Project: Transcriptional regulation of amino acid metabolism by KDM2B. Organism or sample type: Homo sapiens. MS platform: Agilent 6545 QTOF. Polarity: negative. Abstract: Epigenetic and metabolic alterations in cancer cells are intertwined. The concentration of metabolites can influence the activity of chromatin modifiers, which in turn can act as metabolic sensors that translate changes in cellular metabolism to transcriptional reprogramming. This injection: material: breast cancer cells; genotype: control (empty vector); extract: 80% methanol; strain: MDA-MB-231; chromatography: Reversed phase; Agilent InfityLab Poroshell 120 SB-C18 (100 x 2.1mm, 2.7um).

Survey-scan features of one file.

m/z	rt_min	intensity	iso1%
259.1550	12.69	6.6e4	-
399.0089	12.70	1.0e5	-
871.4956	12.70	6.4e4	43
293.0035	12.70	4.8e4	-
490.9978	12.70	4.4e4	-
423.0081	12.71	3.4e5	-
201.1491	12.71	4.7e4	-
402.0450	12.71	4.6e4	-
403.2340	12.72	3.6e4	-
303.1816	12.74	4.5e4	-
331.0013	12.75	9.3e4	-
272.1866	12.75	7.8e4	-
244.0015	12.75	5.4e4	-
188.9323	12.75	4.2e4	-
209.1538	12.76	7.9e4	-
509.0438	12.76	6.3e4	23
517.0311	12.76	5.6e4	-
429.0363	12.77	1.2e5	-
298.9936	12.77	1.2e5	-
344.9973	12.77	8.1e4	-
244.9850	12.77	6.8e4	-
297.1470	12.78	3.0e5	13
419.0327	12.78	2.2e5	-
385.0114	12.78	1.4e5	-
381.0172	12.79	8.9e4	-
279.0062	12.79	7.7e4	-
292.0492	12.79	7.4e4	-
325.0092	12.80	1.3e5	-
499.0037	12.80	9.8e4	17
293.0454	12.80	4.9e4	-
506.1788	12.80	4.1e4	-
465.0179	12.81	1.9e5	-
425.0241	12.82	9.0e4	-
285.1708	12.82	4.6e4	-
96.9587	12.83	3.4e5	-
339.0071	12.83	9.9e4	-
199.0161	12.83	6.6e4	-
96.9682	12.84	3.5e5	-
440.9985	12.84	2.3e5	-
369.0349	12.84	1.4e5	-
365.0045	12.84	1.1e5	-
395.0149	12.84	9.3e4	-
583.0233	12.84	4.7e4	-
344.9974	12.85	9.8e4	-
161.0444	12.85	4.8e4	-
408.9919	12.86	1.9e5	13
289.0084	12.86	7.7e4	-
498.1712	12.86	5.2e4	37
587.0366	12.86	4.5e4	-
287.1505	12.86	4.0e4	-
318.0677	12.87	8.2e4	-
399.2025	12.87	5.2e4	-
485.3601	12.88	1.8e5	25
356.9986	12.88	1.5e5	-
463.0226	12.88	1.2e5	-
388.1061	12.88	8.9e4	-
459.0275	12.88	8.7e4	-
195.8100	12.88	5.7e4	-
573.0188	12.88	5.6e4	-
257.1761	12.88	5.3e4	-
340.1533	12.88	5.3e4	-
225.1491	12.88	4.9e4	-
555.0294	12.88	4.7e4	-
229.0086	12.88	4.6e4	-
302.1315	12.88	4.2e4	-
264.1583	12.88	3.8e4	-
347.2051	12.88	3.7e4	-
433.0119	12.89	1.8e5	-
421.0116	12.89	1.3e5	-
403.0207	12.89	1.3e5	-
431.0325	12.89	1.2e5	-
300.1351	12.89	9.2e4	-
372.1340	12.89	8.4e4	-
288.1815	12.89	8.3e4	-
326.9888	12.89	8.3e4	-
348.2007	12.89	7.2e4	-
197.8072	12.89	6.1e4	-
593.0254	12.89	3.7e4	-
498.0277	12.89	3.7e4	-
401.0047	12.90	1.9e5	-
517.0313	12.90	6.8e4	-
549.0007	12.90	6.2e4	-
452.0418	12.90	4.1e4	-
361.0102	12.92	1.4e5	-
399.0258	12.92	1.2e5	-
493.0130	12.92	7.8e4	-
437.0231	12.93	3.1e5	-
417.0175	12.93	1.6e5	-
513.0184	12.93	1.2e5	-
527.0344	12.93	8.4e4	-
456.0177	12.93	4.4e4	-
347.1971	12.94	1.4e5	-
197.0025	12.94	3.7e4	-
871.4960	12.97	2.7e5	44
193.0993	12.97	1.7e5	-
403.0019	12.98	1.4e5	-
427.0205	12.98	9.6e4	-
251.0537	12.98	7.4e4	-
509.0433	12.98	7.0e4	-
187.0425	12.98	5.0e4	-
120.0442	12.98	4.9e4	-
201.1127	12.98	3.6e4	-
309.1712	12.99	5.8e4	-
127.1115	12.99	4.9e4	-
357.1751	13.01	4.4e4	-
287.1864	13.01	4.1e4	-
485.0255	13.02	9.1e4	-
315.0073	13.02	7.8e4	-
252.9895	13.02	6.8e4	-
573.0571	13.02	5.0e4	-
447.0271	13.03	1.7e5	-
301.1663	13.03	1.2e5	18
443.0147	13.03	1.1e5	-
250.9944	13.03	1.0e5	-
493.0493	13.03	7.8e4	-
461.0441	13.05	9.0e4	-
367.0009	13.05	8.6e4	-
302.9872	13.05	7.1e4	-
259.1916	13.05	4.1e4	-
201.0219	13.05	3.9e4	-
406.9960	13.06	1.1e5	-
533.0067	13.06	9.1e4	-
299.1868	13.06	8.8e4	24
327.0069	13.06	6.4e4	-
304.2133	13.06	6.1e4	-
273.1710	13.07	1.9e5	20
338.9886	13.07	1.3e5	-
363.0077	13.07	9.9e4	-
517.0117	13.07	7.6e4	-
438.0264	13.08	4.1e4	-
318.1455	13.08	2.4e5	-
313.1481	13.08	7.0e4	-
223.1338	13.10	8.0e4	-
164.9263	13.11	6.1e4	-
524.2442	13.11	4.7e4	-
431.2288	13.12	2.9e5	23
317.0029	13.12	9.8e4	-
607.0240	13.13	4.1e4	-
283.1915	13.13	3.6e4	-
374.9900	13.15	1.8e5	-
288.0349	13.15	8.3e4	-
245.0018	13.15	7.5e4	-
224.9944	13.15	5.7e4	-
311.0118	13.15	4.8e4	-
238.0369	13.15	4.1e4	-
469.0290	13.16	2.8e5	-
473.0043	13.16	2.5e5	-
483.0080	13.16	1.8e5	-
370.9946	13.16	1.6e5	-
531.0102	13.16	1.3e5	-
439.0018	13.16	1.2e5	-
545.0265	13.16	1.0e5	-
517.0312	13.16	7.3e4	-
269.0020	13.16	4.6e4	-
615.0287	13.16	4.4e4	-
487.0200	13.18	3.0e5	-
471.0080	13.18	1.2e5	-
164.8350	13.18	8.5e4	-
312.9910	13.18	8.5e4	-
335.0132	13.18	8.4e4	-
488.2380	13.18	6.5e4	-
549.0004	13.18	6.3e4	-
591.0472	13.18	6.2e4	-
310.9942	13.18	6.1e4	-
1170.7560	13.18	4.4e4	104
455.0148	13.19	3.2e5	-
495.0283	13.19	1.1e5	25
472.2236	13.19	7.9e4	-
349.0109	13.19	7.8e4	-
160.9755	13.19	5.5e4	-
637.0326	13.19	3.8e4	-
437.2400	13.20	2.0e5	24
327.0067	13.20	6.3e4	-
470.0325	13.20	4.7e4	-
451.0388	13.21	2.1e5	-
497.0245	13.21	1.9e5	-
376.9852	13.21	1.5e5	-
337.0094	13.21	1.3e5	-
481.0131	13.21	1.2e5	-
397.0110	13.21	1.2e5	17
411.0078	13.21	1.1e5	-
368.9984	13.21	1.1e5	-
485.0248	13.21	1.1e5	-
563.0167	13.21	9.1e4	-
255.1603	13.21	8.5e4	-
525.0195	13.21	8.4e4	-
527.0344	13.21	8.4e4	25
501.1883	13.21	6.5e4	-
575.0158	13.21	5.8e4	-
593.0468	13.21	5.1e4	-
619.0426	13.21	3.6e4	-
283.1012	13.22	2.1e5	16
445.0118	13.22	1.1e5	-
493.0127	13.22	8.2e4	-
488.0233	13.22	4.8e4	-
424.0110	13.22	4.7e4	-
253.0103	13.22	4.3e4	-
641.0466	13.22	4.2e4	-
326.9888	13.24	7.9e4	-
348.0599	13.24	4.9e4	-
